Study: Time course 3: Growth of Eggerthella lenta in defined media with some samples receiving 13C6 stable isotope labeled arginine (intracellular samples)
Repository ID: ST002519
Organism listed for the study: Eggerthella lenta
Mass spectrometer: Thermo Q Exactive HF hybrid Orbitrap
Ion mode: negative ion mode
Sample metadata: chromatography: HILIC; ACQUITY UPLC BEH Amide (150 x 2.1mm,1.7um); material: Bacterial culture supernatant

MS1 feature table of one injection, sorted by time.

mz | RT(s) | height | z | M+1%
356.8293 | 153 | 1.4e4 | - | -
114.0196 | 153 | 1.4e4 | - | -
202.9651 | 153 | 1.4e4 | - | -
355.0763 | 154 | 1.6e5 | - | -
325.0448 | 154 | 3.4e4 | - | -
155.8743 | 154 | 1.9e4 | - | -
327.0415 | 154 | 1.5e4 | - | -
304.8621 | 154 | 1.4e4 | - | -
326.0997 | 155 | 2.1e4 | - | -
365.9481 | 155 | 1.7e4 | - | -
387.0133 | 155 | 1.4e4 | - | -
135.0106 | 156 | 6.1e4 | - | -
112.9897 | 156 | 2.4e4 | - | -
286.9971 | 156 | 1.5e4 | - | -
167.0351 | 156 | 1.4e4 | - | -
356.0798 | 156 | 2.5e4 | - | -
71.7727 | 156 | 1.9e4 | - | -
71.7739 | 156 | 1.5e4 | - | -
348.0861 | 157 | 5.5e4 | - | -
267.0796 | 157 | 2.4e4 | - | -
313.0850 | 157 | 2.4e4 | - | -
306.0837 | 157 | 2.4e4 | - | -
212.0168 | 157 | 2.1e4 | - | -
125.0357 | 157 | 2.1e4 | - | -
399.0829 | 157 | 2.0e4 | - | -
382.0116 | 157 | 1.7e4 | - | -
341.0082 | 157 | 1.7e4 | - | -
391.1187 | 157 | 1.7e4 | - | -
401.9250 | 157 | 1.6e4 | - | -
186.1137 | 157 | 1.4e4 | - | -
103.0402 | 158 | 1.9e5 | - | -
131.0350 | 158 | 8.4e4 | - | -
188.0752 | 158 | 6.1e4 | - | -
115.0149 | 159 | 1.3e5 | - | -
132.0156 | 159 | 2.7e4 | - | -
388.8419 | 159 | 1.8e4 | - | -
175.0242 | 160 | 2.5e4 | - | -
230.0131 | 161 | 2.1e4 | - | -
116.9999 | 161 | 1.9e4 | - | -
161.8847 | 161 | 1.7e4 | - | -
